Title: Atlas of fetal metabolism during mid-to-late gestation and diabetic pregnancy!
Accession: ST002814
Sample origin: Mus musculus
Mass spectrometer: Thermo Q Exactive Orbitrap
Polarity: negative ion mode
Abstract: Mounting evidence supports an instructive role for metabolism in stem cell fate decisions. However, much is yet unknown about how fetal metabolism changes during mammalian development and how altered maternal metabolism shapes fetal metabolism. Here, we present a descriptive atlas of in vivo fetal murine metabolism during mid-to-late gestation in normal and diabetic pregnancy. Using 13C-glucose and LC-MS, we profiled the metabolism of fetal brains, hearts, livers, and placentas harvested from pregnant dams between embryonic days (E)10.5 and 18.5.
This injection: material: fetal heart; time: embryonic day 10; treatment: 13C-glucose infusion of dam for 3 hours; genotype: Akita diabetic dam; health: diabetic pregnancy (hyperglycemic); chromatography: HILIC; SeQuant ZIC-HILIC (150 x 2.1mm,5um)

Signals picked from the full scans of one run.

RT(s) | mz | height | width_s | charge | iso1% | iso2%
149 | 108.021 | 2.0e5 | 37 | - | - | -
149 | 120.020 | 2.0e5 | 30 | - | - | -
149 | 115.002 | 1.5e5 | 89 | - | - | -
149 | 176.046 | 9.0e4 | 30 | - | - | -
149 | 264.091 | 8.3e4 | 55 | - | - | -
149 | 76.030 | 7.9e4 | 27 | - | - | -
152 | 125.034 | 1.9e5 | 37 | - | - | -
152 | 206.139 | 1.7e5 | 39 | - | - | -
152 | 111.008 | 1.4e5 | 18 | - | - | -
152 | 182.992 | 1.1e5 | 58 | - | - | -
155 | 120.922 | 2.6e5 | 34 | - | - | -
155 | 191.092 | 8.7e4 | 37 | - | - | -
158 | 121.067 | 2.5e5 | 34 | - | - | -
158 | 242.983 | 1.9e5 | 41 | - | - | -
158 | 182.937 | 1.4e5 | 40 | - | - | -
158 | 176.038 | 1.3e5 | 43 | - | - | -
158 | 161.035 | 8.7e4 | 34 | - | - | -
158 | 112.039 | 7.3e4 | 40 | - | - | -
161 | 78.042 | 1.5e5 | 34 | - | - | -
161 | 119.024 | 1.2e5 | 28 | - | - | -
161 | 96.008 | 1.2e5 | 22 | - | - | -
161 | 235.119 | 1.1e5 | 50 | - | - | -
161 | 158.081 | 9.0e4 | 49 | - | - | -
164 | 361.046 | 2.0e5 | 56 | - | - | -
164 | 130.014 | 1.1e5 | 25 | - | - | -
164 | 182.988 | 1.0e5 | 25 | - | - | -
164 | 358.065 | 9.0e4 | 38 | - | - | -
164 | 211.037 | 7.6e4 | 45 | - | - | -
164 | 253.086 | 5.2e4 | 42 | - | - | -
164 | 103.076 | 4.9e4 | 29 | - | - | -
167 | 167.057 | 2.0e5 | 290 | - | - | -
167 | 99.008 | 1.7e5 | 43 | - | - | -
167 | 206.046 | 1.7e5 | 151 | - | - | -
167 | 250.037 | 1.3e5 | 157 | - | - | -
167 | 377.142 | 7.8e4 | 19 | - | - | -
167 | 293.176 | 7.3e4 | 178 | - | - | -
167 | 231.135 | 4.6e4 | 19 | - | - | -
167 | 549.290 | 4.4e4 | 19 | - | - | -
170 | 121.135 | 2.4e5 | 25 | - | - | -
170 | 147.066 | 1.3e5 | 35 | - | - | -
170 | 114.068 | 1.0e5 | 54 | - | - | -
170 | 166.014 | 6.9e4 | 22 | - | - | -
170 | 217.071 | 4.7e4 | 26 | - | - | -
173 | 155.071 | 2.8e5 | 16 | - | - | -
173 | 199.061 | 2.7e5 | 16 | - | - | -
173 | 154.063 | 1.6e5 | 16 | - | - | -
173 | 138.055 | 1.4e5 | 38 | - | - | -
173 | 208.064 | 1.4e5 | 38 | - | - | -
173 | 183.030 | 1.2e5 | 28 | - | - | -
173 | 280.257 | 4.8e4 | 23 | - | - | -
173 | 269.080 | 3.8e4 | 58 | - | - | -
177 | 119.071 | 3.1e5 | 35 | - | - | -
177 | 171.066 | 2.1e5 | 26 | - | - | -
177 | 136.014 | 2.0e5 | 26 | - | - | -
177 | 153.981 | 1.5e5 | 32 | - | - | -
177 | 248.080 | 7.5e4 | 23 | - | - | -
177 | 329.270 | 5.5e4 | 29 | - | - | -
177 | 265.148 | 4.1e4 | 19 | - | - | -
177 | 232.119 | 3.5e4 | 26 | - | - | -
180 | 182.955 | 1.1e5 | 22 | - | - | -
180 | 162.030 | 9.4e4 | 26 | - | - | -
180 | 227.067 | 9.0e4 | 36 | - | - | -
180 | 182.009 | 8.4e4 | 20 | - | - | -
180 | 186.077 | 4.9e4 | 29 | - | - | -
180 | 177.022 | 4.9e4 | 26 | - | - | -
180 | 449.150 | 3.5e4 | 16 | - | - | -
180 | 255.088 | 3.1e4 | 35 | - | - | -
183 | 151.016 | 1.4e5 | 42 | - | - | -
183 | 213.012 | 1.2e5 | 55 | 2 | 27 | -
183 | 192.033 | 6.0e4 | 29 | - | - | -
183 | 269.212 | 5.0e4 | 23 | - | - | -
183 | 445.078 | 4.6e4 | 22 | - | - | -
183 | 392.966 | 4.1e4 | 45 | - | - | -
183 | 265.108 | 3.0e4 | 13 | - | - | -
183 | 518.218 | 2.3e4 | 61 | - | - | -
186 | 162.076 | 6.3e4 | 26 | - | - | -
186 | 227.092 | 3.7e4 | 102 | - | - | -
186 | 269.140 | 3.0e4 | 29 | - | - | -
186 | 185.045 | 3.0e4 | 105 | - | - | -
186 | 283.119 | 2.3e4 | 36 | - | - | -
186 | 335.066 | 2.3e4 | 29 | - | - | -
186 | 233.103 | 2.0e4 | 45 | - | - | -
190 | 138.019 | 2.9e5 | 42 | - | - | -
190 | 198.954 | 1.2e5 | 117 | - | - | -
190 | 182.955 | 1.2e5 | 86 | - | - | -
190 | 172.097 | 1.0e5 | 58 | - | - | -
190 | 188.939 | 4.8e4 | 65 | - | - | -
190 | 217.119 | 4.7e4 | 45 | - | - | -
190 | 272.019 | 4.0e4 | 26 | - | - | -
190 | 215.047 | 3.5e4 | 106 | - | - | -
190 | 257.925 | 3.4e4 | 105 | - | - | -
190 | 144.110 | 3.2e4 | 26 | - | - | -
190 | 86.032 | 2.9e4 | 35 | - | - | -
190 | 197.963 | 2.8e4 | 20 | - | - | -
190 | 267.146 | 2.5e4 | 35 | - | - | -
190 | 100.039 | 2.4e4 | 36 | - | - | -
190 | 392.032 | 2.2e4 | 58 | - | - | -
190 | 204.913 | 2.1e4 | 36 | - | - | -
190 | 258.146 | 1.9e4 | 23 | - | - | -
193 | 204.066 | 1.9e5 | 39 | 1 | 16 | -
193 | 98.024 | 1.1e5 | 52 | - | - | -
193 | 258.921 | 1.0e5 | 130 | - | - | -
193 | 136.039 | 5.1e4 | 39 | - | - | -
193 | 428.092 | 3.6e4 | 36 | - | - | -
193 | 348.130 | 2.8e4 | 26 | - | - | -
193 | 185.118 | 2.5e4 | 29 | - | - | -
193 | 162.022 | 2.0e4 | 16 | - | - | -
193 | 94.029 | 2.0e4 | 23 | - | - | -
196 | 207.066 | 1.2e5 | 32 | - | - | -
196 | 315.135 | 8.3e4 | 61 | - | - | -
196 | 298.914 | 6.2e4 | 80 | - | - | -
196 | 233.077 | 4.7e4 | 20 | - | - | -
196 | 188.035 | 3.5e4 | 49 | - | - | -
196 | 238.986 | 3.1e4 | 32 | - | - | -
196 | 197.045 | 3.0e4 | 32 | - | - | -
196 | 186.040 | 2.8e4 | 42 | - | - | -
196 | 166.022 | 2.5e4 | 39 | - | - | -
196 | 108.044 | 2.3e4 | 29 | - | - | -
196 | 484.100 | 2.1e4 | 22 | - | - | -
199 | 136.990 | 6.0e4 | 35 | - | - | -
199 | 429.191 | 5.8e4 | 58 | - | - | -
199 | 252.088 | 3.0e4 | 49 | - | - | -
199 | 437.118 | 2.9e4 | 32 | - | - | -
199 | 167.053 | 2.8e4 | 201 | - | - | -
199 | 230.986 | 2.6e4 | 83 | - | - | -
199 | 141.018 | 2.2e4 | 23 | - | - | -
199 | 288.058 | 1.7e4 | 39 | - | - | -
199 | 355.098 | 1.7e4 | 51 | - | - | -
199 | 165.040 | 1.6e4 | 32 | - | - | -
202 | 154.014 | 2.4e5 | 32 | - | - | -
202 | 142.998 | 2.1e5 | 16 | - | - | -
202 | 266.090 | 1.6e5 | 39 | - | - | -
202 | 262.067 | 3.4e4 | 48 | - | - | -
202 | 182.980 | 3.4e4 | 36 | - | - | -
202 | 137.940 | 2.8e4 | 201 | - | - | -
202 | 288.072 | 2.8e4 | 32 | - | - | -
202 | 128.071 | 2.7e4 | 42 | - | - | -
202 | 223.076 | 2.4e4 | 26 | - | - | -
202 | 399.058 | 2.3e4 | 39 | - | - | -
202 | 350.072 | 2.0e4 | 16 | - | - | -
202 | 299.090 | 2.0e4 | 42 | - | - | -
202 | 231.124 | 1.8e4 | 19 | - | - | -
206 | 390.969 | 9.2e4 | 48 | - | - | -
206 | 163.071 | 6.3e4 | 45 | - | - | -
206 | 438.112 | 5.1e4 | 35 | - | - | -
206 | 704.394 | 4.7e4 | 45 | - | - | -
206 | 179.034 | 4.2e4 | 36 | - | - | -
206 | 166.061 | 2.1e4 | 19 | - | - | -
206 | 260.129 | 1.9e4 | 22 | - | - | -
206 | 273.135 | 1.7e4 | 16 | - | - | -
209 | 139.014 | 1.7e5 | 36 | - | - | -
209 | 198.004 | 1.6e5 | 13 | - | - | -
209 | 436.115 | 1.4e5 | 39 | - | - | -
209 | 128.009 | 6.0e4 | 23 | - | - | -
209 | 180.030 | 4.9e4 | 49 | - | - | -
209 | 212.002 | 3.4e4 | 19 | - | - | -
209 | 451.173 | 2.4e4 | 42 | - | - | -
209 | 259.921 | 1.8e4 | 48 | - | - | -
212 | 132.012 | 1.8e5 | 39 | - | - | -
212 | 281.099 | 7.8e4 | 61 | - | - | -
212 | 184.967 | 6.8e4 | 225 | - | - | -
212 | 200.002 | 6.6e4 | 29 | - | - | -
212 | 182.045 | 4.2e4 | 36 | - | - | -
212 | 218.139 | 3.2e4 | 48 | - | - | -
212 | 218.113 | 3.0e4 | 19 | - | - | -
212 | 146.081 | 2.9e4 | 51 | - | - | -
212 | 485.201 | 2.3e4 | 23 | - | - | -
212 | 189.034 | 2.2e4 | 32 | - | - | -
212 | 184.969 | 2.2e4 | 42 | - | - | -
212 | 203.021 | 1.5e4 | 16 | - | - | -
215 | 114.055 | 1.9e5 | 61 | - | - | -
215 | 90.018 | 1.7e5 | 36 | - | - | -
215 | 240.085 | 1.5e5 | 48 | - | - | -
215 | 198.077 | 1.4e5 | 58 | - | - | -
215 | 437.214 | 1.3e5 | 45 | 1 | 21 | -
215 | 392.069 | 1.1e5 | 45 | - | - | -
215 | 177.076 | 1.0e5 | 103 | - | - | -
215 | 259.014 | 9.7e4 | 55 | - | - | -
215 | 163.017 | 9.2e4 | 36 | - | - | -
215 | 322.077 | 9.1e4 | 51 | - | - | -
215 | 400.054 | 7.7e4 | 51 | - | - | -
215 | 327.062 | 3.3e4 | 42 | - | - | -
215 | 153.018 | 2.9e4 | 26 | - | - | -
215 | 215.067 | 2.8e4 | 48 | - | - | -
215 | 256.059 | 2.3e4 | 22 | - | - | -
215 | 136.006 | 2.3e4 | 29 | - | - | -
215 | 244.130 | 2.0e4 | 29 | - | - | -
215 | 175.024 | 1.6e4 | 32 | - | - | -
215 | 189.040 | 1.4e4 | 22 | - | - | -
215 | 459.196 | 1.4e4 | 13 | - | - | -
219 | 194.049 | 2.5e5 | 36 | 1 | 9 | -
219 | 187.097 | 1.1e5 | 35 | - | - | -
219 | 462.192 | 7.1e4 | 86 | 1 | 26 | -
219 | 165.030 | 6.3e4 | 42 | - | - | -
219 | 88.039 | 5.1e4 | 61 | - | - | -
219 | 114.019 | 4.4e4 | 54 | - | - | -
219 | 163.027 | 4.2e4 | 45 | - | - | -
219 | 180.041 | 3.1e4 | 64 | - | - | -
219 | 344.112 | 3.0e4 | 32 | - | - | -
219 | 321.081 | 2.1e4 | 48 | - | - | -
219 | 222.015 | 1.9e4 | 20 | - | - | -
219 | 166.110 | 1.8e4 | 45 | - | - | -
219 | 160.024 | 1.5e4 | 45 | - | - | -
222 | 125.000 | 2.6e5 | 42 | - | - | -
222 | 218.068 | 4.0e4 | 39 | - | - | -
222 | 184.933 | 3.9e4 | 61 | - | - | -
222 | 140.977 | 2.2e4 | 42 | - | - | -
222 | 440.141 | 2.2e4 | 20 | - | - | -
222 | 95.004 | 1.6e4 | 32 | - | - | -
222 | 166.048 | 1.6e4 | 26 | - | - | -
222 | 380.906 | 1.6e4 | 23 | - | - | -
222 | 240.124 | 1.5e4 | 32 | - | - | -
222 | 173.092 | 1.5e4 | 16 | - | - | -
225 | 157.050 | 1.3e5 | 20 | - | - | -
225 | 164.002 | 1.0e5 | 32 | - | - | -
225 | 221.030 | 6.7e4 | 48 | - | - | -
225 | 407.015 | 5.2e4 | 20 | - | - | -
225 | 214.988 | 3.1e4 | 32 | - | - | -
225 | 408.115 | 3.0e4 | 26 | - | - | -
225 | 330.087 | 2.8e4 | 13 | - | - | -
225 | 218.136 | 2.8e4 | 35 | - | - | -
228 | 189.004 | 3.0e5 | 29 | 1 | 6 | -
228 | 117.018 | 2.8e5 | 41 | - | - | -
228 | 110.975 | 1.9e5 | 26 | - | - | -
228 | 182.935 | 1.0e5 | 35 | - | - | -
228 | 161.008 | 8.3e4 | 32 | - | - | -
228 | 276.932 | 7.5e4 | 77 | - | - | -
228 | 133.051 | 5.2e4 | 25 | - | - | -
228 | 256.156 | 5.1e4 | 22 | - | - | -
228 | 379.016 | 4.5e4 | 16 | - | - | -
228 | 216.132 | 3.4e4 | 57 | - | - | -
228 | 400.138 | 3.2e4 | 35 | - | - | -
228 | 109.040 | 3.1e4 | 51 | - | - | -
228 | 166.061 | 2.1e4 | 13 | - | - | -
228 | 301.073 | 2.0e4 | 19 | - | - | -
228 | 400.092 | 1.9e4 | 22 | - | - | -
228 | 94.983 | 1.3e4 | 23 | - | - | -
231 | 112.051 | 1.8e5 | 38 | - | - | -
231 | 153.030 | 7.2e4 | 51 | - | - | -
231 | 385.129 | 6.7e4 | 29 | - | - | -
231 | 158.081 | 5.7e4 | 61 | - | - | -
231 | 356.030 | 5.2e4 | 19 | - | - | -
231 | 336.899 | 5.1e4 | 112 | - | - | -
231 | 103.026 | 4.6e4 | 35 | - | - | -
231 | 182.948 | 3.0e4 | 23 | - | - | -
231 | 193.082 | 2.6e4 | 45 | - | - | -
231 | 166.076 | 2.5e4 | 48 | - | - | -
231 | 188.000 | 2.5e4 | 22 | - | - | -
231 | 184.954 | 2.4e4 | 22 | - | - | -
231 | 123.019 | 2.4e4 | 38 | - | - | -
231 | 170.020 | 2.4e4 | 22 | - | - | -
231 | 251.079 | 2.2e4 | 26 | - | - | -
231 | 210.986 | 2.2e4 | 13 | - | - | -
231 | 590.145 | 2.1e4 | 22 | - | - | -
231 | 208.119 | 2.1e4 | 23 | - | - | -
231 | 197.058 | 2.0e4 | 29 | - | - | -
231 | 253.130 | 2.0e4 | 26 | - | - | -
235 | 142.050 | 1.3e5 | 57 | - | - | -
235 | 182.992 | 1.0e5 | 67 | - | - | -
235 | 175.061 | 8.1e4 | 76 | - | - | -
235 | 216.087 | 6.4e4 | 51 | - | - | -
235 | 339.983 | 5.2e4 | 38 | - | - | -
235 | 93.000 | 3.0e4 | 28 | - | - | -
235 | 402.154 | 2.6e4 | 25 | - | - | -
235 | 202.072 | 2.5e4 | 32 | - | - | -
235 | 354.993 | 1.9e4 | 16 | - | - | -
235 | 326.125 | 1.8e4 | 29 | - | - | -
235 | 164.954 | 1.8e4 | 57 | - | - | -
238 | 121.044 | 9.0e4 | 19 | - | - | -
238 | 103.052 | 6.5e4 | 16 | - | - | -
238 | 103.067 | 4.3e4 | 61 | - | - | -
238 | 161.064 | 3.4e4 | 77 | - | - | -
238 | 100.003 | 3.0e4 | 41 | - | - | -
238 | 188.056 | 2.3e4 | 51 | - | - | -
238 | 544.999 | 2.0e4 | 35 | - | - | -
241 | 139.998 | 2.9e5 | 32 | - | - | -
241 | 235.072 | 8.7e4 | 28 | - | - | -
241 | 182.897 | 7.5e4 | 41 | - | - | -
241 | 103.028 | 7.2e4 | 35 | - | - | -
241 | 103.035 | 4.7e4 | 22 | - | - | -
241 | 301.120 | 2.7e4 | 61 | - | - | -
241 | 103.053 | 2.7e4 | 22 | - | - | -
241 | 72.992 | 2.6e4 | 60 | - | - | -
241 | 165.997 | 2.1e4 | 16 | - | - | -
241 | 234.098 | 2.0e4 | 29 | - | - | -
241 | 235.082 | 1.9e4 | 41 | - | - | -
241 | 221.082 | 1.7e4 | 29 | - | - | -
244 | 190.072 | 1.3e5 | 51 | - | - | -
244 | 243.062 | 8.3e4 | 41 | - | - | -
244 | 103.050 | 7.3e4 | 19 | - | - | -
244 | 121.065 | 6.0e4 | 19 | - | - | -
244 | 184.988 | 4.3e4 | 105 | - | - | -
244 | 103.042 | 4.2e4 | 41 | - | - | -
244 | 265.045 | 2.2e4 | 15 | - | - | -
244 | 379.172 | 1.9e4 | 16 | - | - | -
247 | 89.011 | 1.4e5 | 9 | - | - | -
247 | 84.950 | 1.2e5 | 19 | - | - | -
247 | 302.065 | 9.6e4 | 15 | - | - | -
247 | 179.011 | 9.2e4 | 41 | - | - | -
247 | 92.041 | 8.0e4 | 32 | - | - | -
247 | 338.037 | 5.9e4 | 35 | - | - | -
247 | 256.920 | 4.5e4 | 32 | - | - | -
247 | 410.088 | 4.4e4 | 28 | - | - | -
247 | 329.021 | 4.0e4 | 16 | - | - | -
247 | 169.087 | 3.8e4 | 76 | - | - | -
247 | 167.034 | 3.1e4 | 25 | - | - | -
247 | 296.100 | 2.9e4 | 32 | - | - | -
247 | 203.032 | 2.2e4 | 19 | - | - | -
247 | 135.083 | 2.2e4 | 25 | - | - | -
247 | 294.042 | 1.7e4 | 16 | - | - | -
250 | 215.129 | 2.6e5 | 64 | - | - | -
250 | 298.106 | 2.2e5 | 48 | - | - | -
250 | 89.001 | 2.1e5 | 12 | - | - | -
250 | 327.024 | 1.1e5 | 22 | - | - | -
250 | 90.017 | 9.4e4 | 38 | - | - | -
250 | 245.078 | 7.6e4 | 38 | - | - | -
250 | 107.060 | 6.7e4 | 57 | - | - | -
250 | 317.017 | 6.6e4 | 38 | - | - | -
250 | 238.044 | 6.4e4 | 35 | - | - | -
250 | 148.061 | 6.0e4 | 38 | - | - | -
250 | 79.956 | 5.8e4 | 67 | - | - | -
250 | 204.051 | 5.5e4 | 35 | - | - | -
250 | 279.126 | 5.1e4 | 25 | - | - | -
250 | 147.044 | 4.8e4 | 28 | - | - | -
250 | 199.038 | 4.3e4 | 35 | - | - | -
250 | 199.028 | 3.8e4 | 38 | - | - | -
250 | 198.015 | 3.3e4 | 57 | - | - | -
250 | 448.176 | 3.3e4 | 57 | - | - | -
250 | 114.957 | 2.9e4 | 215 | - | - | -
250 | 186.011 | 2.8e4 | 48 | - | - | -
250 | 142.036 | 2.4e4 | 25 | - | - | -
250 | 124.006 | 2.1e4 | 45 | - | - | -
250 | 203.103 | 2.1e4 | 32 | - | - | -
250 | 194.939 | 2.0e4 | 54 | - | - | -
250 | 239.093 | 1.9e4 | 63 | - | - | -
250 | 163.039 | 1.7e4 | 25 | - | - | -
253 | 239.040 | 2.7e5 | 35 | - | - | -
253 | 165.076 | 2.4e5 | 25 | 1 | 12 | -
253 | 89.028 | 1.2e5 | 22 | - | - | -
253 | 150.022 | 6.8e4 | 41 | - | - | -
253 | 292.141 | 5.2e4 | 32 | - | - | -
253 | 110.024 | 5.0e4 | 47 | - | - | -
253 | 411.090 | 4.3e4 | 41 | - | - | -
253 | 139.006 | 4.2e4 | 102 | - | - | -
253 | 180.033 | 4.1e4 | 44 | - | - | -
253 | 408.142 | 3.7e4 | 19 | - | - | -
253 | 200.061 | 3.5e4 | 16 | - | - | -
253 | 422.088 | 3.4e4 | 22 | - | - | -
253 | 173.957 | 3.1e4 | 83 | - | - | -
253 | 179.059 | 2.6e4 | 28 | - | - | -
253 | 238.014 | 2.6e4 | 16 | - | - | -
253 | 357.009 | 2.3e4 | 35 | - | - | -
253 | 301.141 | 2.0e4 | 51 | - | - | -
253 | 427.112 | 2.0e4 | 25 | - | - | -
253 | 615.104 | 1.9e4 | 19 | - | - | -
256 | 91.039 | 3.0e5 | 32 | - | - | -
256 | 170.996 | 1.9e5 | 163 | - | - | -
256 | 133.049 | 1.3e5 | 44 | - | - | -
256 | 115.003 | 1.2e5 | 35 | - | - | -
256 | 92.044 | 1.2e5 | 16 | - | - | -
256 | 71.013 | 1.0e5 | 61 | - | - | -
256 | 201.057 | 9.8e4 | 25 | - | - | -
256 | 89.045 | 8.8e4 | 16 | - | - | -
256 | 92.009 | 7.9e4 | 32 | - | - | -
256 | 359.125 | 7.7e4 | 44 | - | - | -
256 | 300.124 | 6.3e4 | 51 | 1 | 27 | -
256 | 261.022 | 5.4e4 | 32 | - | - | -
256 | 350.110 | 5.3e4 | 41 | - | - | -
256 | 236.094 | 5.0e4 | 25 | - | - | -
256 | 193.050 | 4.9e4 | 44 | - | - | -
256 | 187.006 | 4.5e4 | 19 | - | - | -
256 | 263.094 | 3.3e4 | 29 | - | - | -
256 | 460.176 | 3.2e4 | 57 | - | - | -
256 | 94.992 | 3.1e4 | 41 | - | - | -
256 | 119.070 | 2.5e4 | 32 | - | - | -
256 | 179.055 | 2.4e4 | 38 | - | - | -
256 | 194.905 | 2.4e4 | 80 | - | - | -
256 | 192.066 | 2.1e4 | 16 | - | - | -
256 | 239.113 | 1.9e4 | 22 | - | - | -
260 | 181.027 | 2.5e5 | 60 | - | - | -
260 | 233.084 | 1.7e5 | 25 | - | - | -
260 | 164.035 | 1.2e5 | 41 | - | - | -
260 | 382.054 | 9.3e4 | 32 | - | - | -
260 | 328.046 | 5.7e4 | 38 | - | - | -
260 | 232.087 | 5.4e4 | 22 | - | - | -
260 | 79.956 | 5.2e4 | 70 | - | - | -
260 | 178.054 | 4.0e4 | 29 | - | - | -
260 | 91.007 | 3.8e4 | 32 | - | - | -
260 | 162.076 | 3.4e4 | 29 | - | - | -
260 | 174.040 | 3.2e4 | 41 | - | - | -
260 | 269.979 | 3.0e4 | 22 | - | - | -
260 | 192.998 | 2.9e4 | 22 | - | - | -
260 | 204.067 | 2.7e4 | 19 | - | - | -
260 | 134.972 | 2.4e4 | 102 | - | - | -
260 | 165.022 | 2.1e4 | 16 | - | - | -
260 | 259.119 | 1.7e4 | 67 | - | - | -
263 | 89.012 | 3.5e5 | 22 | - | - | -
263 | 162.022 | 2.6e5 | 32 | 1 | 10 | -
263 | 89.029 | 2.4e5 | 25 | - | - | -
263 | 89.018 | 1.5e5 | 41 | - | - | -
